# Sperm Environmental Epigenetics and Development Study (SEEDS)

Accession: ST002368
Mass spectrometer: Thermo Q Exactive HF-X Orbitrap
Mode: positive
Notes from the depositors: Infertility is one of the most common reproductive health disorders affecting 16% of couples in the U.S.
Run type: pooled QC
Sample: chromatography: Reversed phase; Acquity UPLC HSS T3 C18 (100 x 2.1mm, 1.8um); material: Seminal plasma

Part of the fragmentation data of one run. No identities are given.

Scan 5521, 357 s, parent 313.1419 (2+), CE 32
≤ 10 %: 84.0805, 141.0660, 169.0607, 250.6088, 259.6176, 268.6282, 273.6115, 281.1155, 282.6253, 291.6336, 297.0466, 299.1400, 339.0858, 367.1899, 395.1800, 432.1460. 10–40 %: 84.0444, 86.0967, 91.0544, 149.0232, 259.1217, 268.1260, 281.0526, 282.1241, 283.0308, 290.6360, 291.1303. > 40 %: 299.0617.

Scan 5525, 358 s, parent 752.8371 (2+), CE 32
≤ 10 %: 111.0748, 132.1015, 136.0758, 164.1173, 195.0849, 209.1389, 242.1497, 243.1341, 686.3536, 700.3342, 722.8403, 728.8469, 729.3429, 731.8522, 734.8250, 738.3489, 744.8372, 749.1942, 846.8140, 850.4021. 10–40 %: 129.1023, 156.0771, 237.1263, 402.1813, 737.8573, 743.8637, 744.3489. > 40 %: 110.0714.

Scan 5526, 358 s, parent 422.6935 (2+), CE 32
10–40 %: 65.6672, 70.0290, 84.0803, 86.0965, 88.0395, 110.0716, 186.1253, 229.1553, 351.2404, 430.9108, 616.2303, 640.7675. > 40 %: 70.0652, 72.0811, 334.2358, 352.2495, 406.2932.

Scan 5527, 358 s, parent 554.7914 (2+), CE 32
10–40 %: 101.0713, 102.0550, 131.1186, 140.0703, 185.0928, 203.1047, 212.1041, 213.1599, 226.1198, 231.0975, 259.0948, 360.1457, 526.2568, 617.3050, 625.9869, 626.3149, 652.8251, 662.6825, 663.3287, 938.4647. > 40 %: 84.0446, 84.0808, 86.0965, 110.0714, 120.0809, 129.1025, 185.1647, 663.0042.

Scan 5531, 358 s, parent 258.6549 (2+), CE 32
≤ 10 %: 84.9595, 134.0659, 199.0951, 225.8620, 229.9300, 244.9303, 250.6996, 406.1599, 409.0174. 10–40 %: 56.0497, 58.0657, 84.0809, 85.0294, 104.1069, 127.0515, 183.9106, 202.9170, 212.9453, 218.8685, 240.1341, 243.9336, 258.6568, 260.1965, 371.2246, 389.2341. > 40 %: 84.0444, 86.0964, 129.1025.

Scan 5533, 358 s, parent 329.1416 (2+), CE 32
≤ 10 %: 98.9843, 167.0815, 274.6018, 314.0662. 10–40 %: 84.0810, 87.0999, 132.1019, 169.0612, 259.1230, 268.1270, 282.1236, 283.6091, 284.0688, 291.1330, 294.0537, 297.6057, 298.1122, 307.1081, 311.1145, 311.6177, 312.0645, 313.0674, 319.6231, 320.6354. > 40 %: 84.0446, 86.0966, 306.6120, 320.1349.

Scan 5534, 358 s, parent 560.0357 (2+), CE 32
≤ 10 %: 128.1077, 167.0923, 556.5315, 673.6675, 713.3515, 714.6974. 10–40 %: 84.0445, 86.0965, 101.0715, 130.0503, 147.0765, 161.0922, 173.1281, 187.1452, 195.0856, 201.1244, 442.2693, 555.7807, 701.6742, 707.3486, 707.6798, 708.0153, 708.3493, 714.0228, 714.3516. > 40 %: 84.0807, 110.0715, 129.1021.

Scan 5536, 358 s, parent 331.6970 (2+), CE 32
10–40 %: 60.8135, 80.8048, 84.0446, 95.0860, 111.0777, 156.0752, 156.5942, 175.1203, 302.7535, 313.6876, 315.1900, 323.1941, 521.0228, 595.2382. > 40 %: 110.0719, 312.1807, 322.6971, 331.6981.

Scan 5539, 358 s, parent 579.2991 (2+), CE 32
≤ 10 %: 115.0497, 136.0754, 157.0615, 159.0909, 557.2817, 570.7808, 572.6359, 654.5336, 654.7421. 10–40 %: 84.0809, 101.0707, 102.0546, 130.0501, 147.0779, 187.1455, 201.1236, 576.2900, 651.3381, 654.9473, 665.7350, 665.9518, 677.3458, 701.3076. > 40 %: 84.0445, 86.0966, 110.0716, 129.1020, 579.3049.

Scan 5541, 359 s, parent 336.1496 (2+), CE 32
≤ 10 %: 69.7551, 84.0438, 84.0812, 94.5391, 129.1029, 149.3419, 157.1224, 218.8651, 232.5785, 289.6128, 296.0912, 298.6275, 311.1282, 380.5992, 482.1580. 10–40 %: 86.0964, 304.1453, 320.6408. > 40 %: 298.1234, 320.1369.

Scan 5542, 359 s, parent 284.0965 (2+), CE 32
≤ 10 %: 102.4470, 163.3815, 265.6690, 284.0957, 302.0554. 10–40 %: 84.0804, 110.0718, 138.0530, 274.6698, 286.0128. > 40 %: 188.0683.

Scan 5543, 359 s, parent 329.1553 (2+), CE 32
10–40 %: 50.6179, 54.8113, 84.0444, 84.0806, 98.9845, 110.0702, 120.0660, 129.1029, 132.1027, 169.0616, 201.1237, 259.1196, 268.1262, 297.6090, 298.1208, 307.1153, 311.1129, 312.0628. > 40 %: 86.0963, 306.6111, 320.1346.

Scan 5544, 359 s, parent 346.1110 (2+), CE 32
10–40 %: 67.1963, 72.9305, 73.2274, 85.0280, 125.0961, 129.1031, 139.9704, 195.0882, 199.1827, 227.1753, 311.0788, 328.2109, 457.6814. > 40 %: 84.0810, 86.0966, 110.0720.

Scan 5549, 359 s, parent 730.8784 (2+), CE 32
≤ 10 %: 101.0709, 102.0547, 105.0665, 110.0713, 126.0561, 133.0614, 185.0936, 201.1263, 204.0905, 216.0959, 222.1235, 240.1348, 253.1194, 604.8217, 664.3583, 664.8553, 675.3705, 678.3554, 678.8556, 721.8687, 722.3820, 724.6865, 892.4559, 895.5176, 1020.5656. 10–40 %: 120.0813, 129.1025. > 40 %: 730.8840.

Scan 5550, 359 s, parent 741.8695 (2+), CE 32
≤ 10 %: 119.7740, 201.1235, 216.3084, 251.1105, 518.1283, 565.2683, 724.3436, 726.3434, 732.8376, 734.3705, 735.3814. 10–40 %: 129.1017, 733.3328, 738.1737. > 40 %: 110.0719, 741.8645.

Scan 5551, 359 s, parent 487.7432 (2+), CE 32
≤ 10 %: 70.0655, 106.0504, 112.0872, 127.0862, 129.1019, 169.0961, 183.1113, 188.1134, 314.1697, 416.1779, 433.2064, 444.2844, 533.2758, 604.8234, 605.3209, 662.3157. 10–40 %: 120.0806, 142.0864, 201.1239, 215.1027, 229.1183, 380.6952, 532.2742, 661.3168, 760.3857, 761.3866. > 40 %: 72.0809, 187.1079.

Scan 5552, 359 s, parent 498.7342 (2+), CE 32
≤ 10 %: 72.0809, 91.0543, 195.0775, 279.0962, 434.2142, 441.2185, 492.9506, 532.8042, 681.8885. 10–40 %: 84.0808, 86.0965, 129.0664, 129.1020, 156.0770, 187.1084, 201.1233, 212.1025, 240.0970, 454.9255, 492.6182, 530.9637, 531.2956, 585.3187, 585.6434. > 40 %: 84.0446, 110.0714, 136.0758, 498.7342.

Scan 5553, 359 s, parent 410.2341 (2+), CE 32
≤ 10 %: 84.0441, 130.0862, 147.1118, 167.0903, 195.0859, 240.1356, 288.1078, 315.1907, 332.1936, 383.7081, 401.2307, 401.7307, 424.2588, 442.2677, 443.2709, 461.2802, 469.2540, 509.2757, 527.2899, 545.2969, 655.3436, 656.3365, 673.3574. 10–40 %: 110.0718, 129.1024, 460.2798. > 40 %: 84.0809, 410.2353.

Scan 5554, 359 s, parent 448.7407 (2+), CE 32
≤ 10 %: 70.0652, 74.0601, 88.0394, 101.0705, 102.0553, 111.0749, 136.0759, 159.0920, 195.0862, 251.1098, 286.1537, 397.2226, 404.2083, 411.2255, 536.0231, 585.3181, 656.3848, 684.3756. 10–40 %: 84.0445, 84.0808, 86.0965, 129.1021, 201.1232, 213.0968, 269.1253. > 40 %: 72.0809, 110.0714, 448.7400.

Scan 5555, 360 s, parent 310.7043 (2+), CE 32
≤ 10 %: 86.0962, 130.0869, 156.0776, 222.1573, 248.1879, 256.1872, 256.6877, 257.6943, 265.6935, 278.6960, 279.6900, 287.7030, 288.7051, 296.9167, 301.6985, 302.1977, 337.2591, 445.3156, 465.3351, 491.3225. 10–40 %: 110.0708, 257.1931, 265.1920, 279.1885, 288.1953, 336.2542. > 40 %: 84.0809, 310.7051.

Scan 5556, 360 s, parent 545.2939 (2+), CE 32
≤ 10 %: 211.1076, 397.2399. 10–40 %: 84.0445, 84.0809, 101.0708, 104.0536, 156.0768, 157.0980, 183.1124, 185.0924, 187.1434, 195.0871, 223.1555, 251.1508, 294.1456, 312.1557, 379.2321, 545.2942, 549.9106, 579.2488, 585.5878, 585.9275, 828.3520. > 40 %: 86.0965, 110.0714, 129.1021, 584.9274, 585.2565.

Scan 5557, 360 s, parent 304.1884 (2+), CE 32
≤ 10 %: 84.0812, 86.0964, 131.0562, 159.0933, 199.1473, 208.1505, 218.8695, 220.8848, 241.1564, 254.6635, 275.1296, 332.2188, 350.2330, 398.2804, 416.2947, 434.3082, 460.3148, 478.3367, 590.3397. 10–40 %: 85.0285, 147.0768, 232.1527, 272.6743, 286.6693, 415.2982, 433.3115. > 40 %: 84.0443, 130.0499.

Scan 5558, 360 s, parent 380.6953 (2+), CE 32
≤ 10 %: 55.0545, 83.5657, 84.0441, 110.0716, 123.0825, 183.1118, 254.1569, 433.2031. 10–40 %: 84.0802, 102.0554, 201.1220, 229.1184, 239.1518, 317.1896, 532.2670, 661.3103. > 40 %: 72.0808.

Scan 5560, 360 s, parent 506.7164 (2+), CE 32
≤ 10 %: 87.0550, 88.0395, 156.0763, 290.6443. 10–40 %: 72.0811, 84.0807, 102.0555, 106.0497, 129.1023, 136.0760, 197.1284, 290.1449, 311.1565, 347.6581, 348.1554, 368.6664, 369.1655, 433.6917, 442.1890, 442.7001, 497.7087, 498.2012, 632.8315. > 40 %: 84.0443, 86.0966, 110.0710, 120.0806, 506.7207.

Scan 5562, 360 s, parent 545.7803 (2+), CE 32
≤ 10 %: 105.0665, 216.0973, 550.2463, 579.2572, 828.3643. 10–40 %: 84.0444, 84.0809, 101.0713, 104.0529, 156.0771, 157.0981, 183.1129, 185.0920, 187.1438, 195.0869, 211.1086, 294.1463, 312.1538, 379.2341, 549.9142, 585.5885, 585.9213, 828.8723. > 40 %: 86.0965, 110.0715, 129.1023, 584.9238, 585.2589.

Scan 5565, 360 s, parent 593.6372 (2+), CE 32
≤ 10 %: 108.6149, 129.9780, 130.0495, 134.3582, 147.0768, 164.8680. 10–40 %: 84.0448, 84.0810, 101.0708, 129.1029, 136.0766, 201.1243, 307.1024, 421.7107, 584.2800. > 40 %: 86.0971, 110.0716.

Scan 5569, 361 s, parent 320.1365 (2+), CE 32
10–40 %: 68.8929, 302.0891, 337.8501. > 40 %: 70.0653, 274.1060, 298.1216, 320.1360, 412.1953.

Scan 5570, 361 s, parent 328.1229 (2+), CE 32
> 40 %: 51.8013, 55.2117, 64.5365, 77.4497, 86.0966, 116.0708, 185.1644, 296.0211, 314.0379.

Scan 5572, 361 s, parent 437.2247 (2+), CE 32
≤ 10 %: 84.0808, 86.0966, 101.0710, 102.0550, 129.1020, 136.0757, 145.0618, 157.0978, 166.1127, 213.0890, 222.6560, 230.6344, 235.1179, 337.1746, 358.6880, 526.7766. 10–40 %: 84.0445, 110.0718, 120.0807, 185.0926, 287.1785, 336.6751, 393.7185, 415.7300, 437.2251. > 40 %: 70.0653, 393.2169, 415.2301.

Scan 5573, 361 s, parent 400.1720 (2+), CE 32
≤ 10 %: 60.9293, 63.7006, 69.0703, 84.0447, 84.0807, 88.0397, 90.3340, 98.8326, 143.6285, 146.7915, 159.0925, 183.1170, 188.0697, 236.0637, 285.1367, 306.5830, 349.1212, 350.1113, 367.1342, 457.1787, 465.1310, 482.1621, 572.2253, 686.2512. 10–40 %: 70.0655, 110.0713, 253.0914. > 40 %: 86.0965.

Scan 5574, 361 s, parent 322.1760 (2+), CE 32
≤ 10 %: 58.8830, 74.4460, 93.0706, 93.2998, 157.0782, 185.0941, 190.8727, 203.1064, 208.8852, 231.1367, 258.0973, 279.1752, 342.9463, 615.4543. 10–40 %: 202.1090, 218.8686, 276.1298, 293.1349, 297.1857, 304.1579, 313.1716, 313.6773, 315.1940, 322.1750, 333.2081. > 40 %: 110.0714, 156.0768, 275.1248.

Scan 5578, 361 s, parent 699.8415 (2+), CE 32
≤ 10 %: 129.1022, 187.1083, 201.1234, 202.1266, 215.1035, 253.0957, 302.7861, 421.7231, 462.2506, 536.2509, 557.2648, 577.2827, 584.2850, 590.3389, 593.2992, 626.7966, 635.7958, 682.3192, 690.8351, 691.3434, 705.3636, 714.3220, 842.4300, 957.4536, 1071.4771. 10–40 %: 110.0716, 592.7913. > 40 %: 699.8455.

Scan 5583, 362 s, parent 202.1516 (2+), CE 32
≤ 10 %: 50.4249, 54.4404, 57.1072, 58.2815, 70.4539, 72.0808, 84.9598, 90.8097, 129.0920, 144.1094, 158.1069, 173.0480. 10–40 %: 160.0149, 174.0516, 189.0010. > 40 %: 156.1385.

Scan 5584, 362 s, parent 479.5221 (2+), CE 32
≤ 10 %: 121.4081, 165.5732, 193.1698. 10–40 %: 70.0653, 84.0444, 86.0964, 88.0392, 101.0710, 102.0555, 112.0877, 141.1024, 156.0748, 186.1250, 187.1078, 201.1240, 239.1493, 302.9918, 441.9131, 473.5663, 473.8970, 474.2427, 562.9908, 604.3138, 646.7858. > 40 %: 72.0813, 84.0809, 110.0713, 129.1026.

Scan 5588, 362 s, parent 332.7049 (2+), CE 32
10–40 %: 54.9698, 61.6286, 84.0818, 86.0965, 110.0722, 157.0181, 301.1550, 314.6930, 315.1950, 323.6997. > 40 %: 301.0880, 319.1004, 332.7033.

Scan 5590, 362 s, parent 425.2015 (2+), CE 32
10–40 %: 70.0653, 72.0806, 72.3348, 84.0439, 84.0806, 85.4780, 88.8397, 94.3363, 111.0759, 133.0610, 183.1142, 294.1403, 419.2271, 419.5574, 579.3080. > 40 %: 81.0700, 86.0962, 88.0398, 99.0806, 110.0715, 129.1023.

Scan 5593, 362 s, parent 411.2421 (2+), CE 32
≤ 10 %: 84.0443, 102.0546, 130.0864, 147.1128, 195.0836, 240.1338, 332.1961, 384.7175, 388.6900, 392.7158, 393.2173, 393.7223, 401.7231, 402.2302, 402.7305, 426.2746, 444.2860, 463.3000, 470.2369, 472.2762, 529.2987, 547.3127, 657.3571. 10–40 %: 110.0716, 129.1024, 462.2968. > 40 %: 84.0809, 411.2421.

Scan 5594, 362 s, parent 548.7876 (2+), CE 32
≤ 10 %: 87.0550, 101.0711, 102.0545, 133.0612, 145.0612, 147.0770, 195.0838, 209.1317, 315.1971, 328.6883, 442.2637, 474.2437, 482.7584, 483.2575, 539.7806, 545.2972, 673.3947, 750.8614. 10–40 %: 84.0447, 86.0967, 129.1024, 136.0761, 460.2851, 540.2774, 540.7728. > 40 %: 84.0809, 110.0717, 548.7859.

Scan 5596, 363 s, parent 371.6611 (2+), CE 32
10–40 %: 57.4568, 58.0955, 70.0658, 71.2810, 72.0807, 84.0448, 86.0968, 120.0822, 129.0669, 129.1031, 131.0822, 175.0729, 201.1260, 242.1151, 310.1539. > 40 %: 110.0715, 213.0961.

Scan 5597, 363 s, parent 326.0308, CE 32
10–40 %: 110.0716, 123.0524, 151.0490, 152.0323, 169.0573, 193.0741, 198.0517, 267.1194, 281.0904, 309.0838. > 40 %: 194.0800.

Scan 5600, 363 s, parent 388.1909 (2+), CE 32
10–40 %: 81.8096, 86.0962, 88.0376, 110.0711, 148.8224, 161.4901, 182.1466, 216.0458, 398.7206, 400.9913. > 40 %: 120.0815, 156.0759.

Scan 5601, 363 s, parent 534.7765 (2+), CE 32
10–40 %: 84.0444, 98.0965, 101.0710, 104.0528, 142.0865, 157.0974, 181.1334, 185.0916, 195.0876, 199.1442, 227.1399, 243.1355, 253.1178, 271.1288, 549.5897, 549.9165, 578.9256, 579.2598, 585.2607, 585.5905, 827.8673. > 40 %: 84.0809, 86.0965, 110.0714, 129.1023, 209.1290, 584.5994, 584.9293.

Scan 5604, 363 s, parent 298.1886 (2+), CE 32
≤ 10 %: 79.4513, 265.0200, 266.0199, 267.0082, 267.9967, 283.0362, 285.0193, 286.0478, 288.6699, 289.1784, 299.9832, 302.7617, 400.4431, 456.5957. 10–40 %: 281.0523, 282.0538, 284.0290, 301.0596. > 40 %: 300.0623.

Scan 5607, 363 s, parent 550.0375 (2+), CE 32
≤ 10 %: 141.1030, 173.1291, 258.1046, 500.2045, 584.9259, 644.6587, 712.8671, 763.4127. 10–40 %: 84.0443, 101.0703, 102.0546, 106.0501, 120.0655, 120.0810, 129.0661, 136.0766, 147.0753, 201.1237, 240.0929, 538.2685, 538.6002, 540.7753, 613.2823, 721.8676. > 40 %: 84.0809, 86.0966, 110.0714, 129.1030.

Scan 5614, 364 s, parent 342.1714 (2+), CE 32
≤ 10 %: 88.0392, 100.0394, 138.0909, 141.0668, 155.1178, 156.1020, 157.0796, 158.0921, 159.0768, 183.1131, 184.0983, 186.0871, 202.1265, 229.1169, 251.1512, 269.1598, 340.1987, 437.2031, 438.2032, 454.2427, 456.2259. 10–40 %: 110.0713, 141.1023, 455.2275. > 40 %: 86.0965, 156.0769, 201.1234.

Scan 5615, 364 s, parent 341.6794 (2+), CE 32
≤ 10 %: 88.0394, 100.0393, 138.0916, 141.1025, 156.1022, 157.0803, 158.0922, 183.1131, 184.0955, 186.0873, 202.1279, 229.1180, 251.1502, 299.1710, 437.2162. 10–40 %: 86.0964, 110.0714, 269.1606, 454.2409, 455.2278. > 40 %: 156.0769, 201.1233.

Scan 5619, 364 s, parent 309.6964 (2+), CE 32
≤ 10 %: 84.0441, 130.0870, 156.0771, 160.0857, 208.8846, 220.1334, 222.1604, 247.1805, 255.1788, 255.6799, 256.6857, 264.6857, 277.6858, 286.6964, 316.2273, 335.2399, 443.2980, 463.3131, 489.3070. 10–40 %: 110.0717, 256.1863, 264.1844, 278.6823, 287.1865, 334.2371. > 40 %: 84.0809, 278.1810, 309.6969.

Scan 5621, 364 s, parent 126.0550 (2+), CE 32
≤ 10 %: 53.0390, 55.0181, 58.0650, 67.3027, 71.0495, 76.9749, 80.9928, 81.0339, 81.0447, 81.0700, 84.0806, 97.0078, 98.0597, 99.0440, 101.0469, 109.0277, 109.0648, 111.0233, 146.7115. 10–40 %: 80.0496, 84.0447, 95.0089, 99.0033, 108.0443, 126.0537. > 40 %: 113.0190.

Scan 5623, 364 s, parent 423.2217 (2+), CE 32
≤ 10 %: 70.0652, 88.0392, 112.0876, 115.0871, 127.0868, 169.0972, 175.1201, 183.1128, 188.1108, 201.1236, 229.1181, 239.1507, 274.1884, 287.1354, 304.1626, 316.1747, 316.6751, 404.2307, 502.3000, 533.2772, 632.3455. 10–40 %: 72.0809, 142.0860, 215.1029, 403.2297, 532.2728, 631.3409. > 40 %: 187.1079.

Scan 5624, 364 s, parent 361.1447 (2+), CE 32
≤ 10 %: 111.0738, 120.0803, 201.1225, 208.1161, 215.0815, 237.5959, 238.0864, 271.6254, 280.6360, 304.1366, 308.1312, 308.6286, 337.6507, 338.0927, 352.1426, 583.2481. 10–40 %: 86.0964, 156.0771, 207.1147, 223.5950, 246.5979, 247.0934, 280.1374, 294.1355, 294.6284, 303.6382. > 40 %: 110.0714, 303.1393.

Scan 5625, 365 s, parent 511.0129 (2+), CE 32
≤ 10 %: 72.0809, 83.0604, 84.0808, 87.0554, 93.0450, 101.0711, 119.0494, 130.0670, 164.1183, 165.0545, 201.1234, 247.1067, 253.0927, 334.1509, 352.1608, 499.9894, 500.2365, 507.4847, 578.2791. 10–40 %: 84.0445, 86.0965, 136.0756, 182.0813, 209.1398, 237.1345, 506.9874, 507.2391. > 40 %: 110.0714.
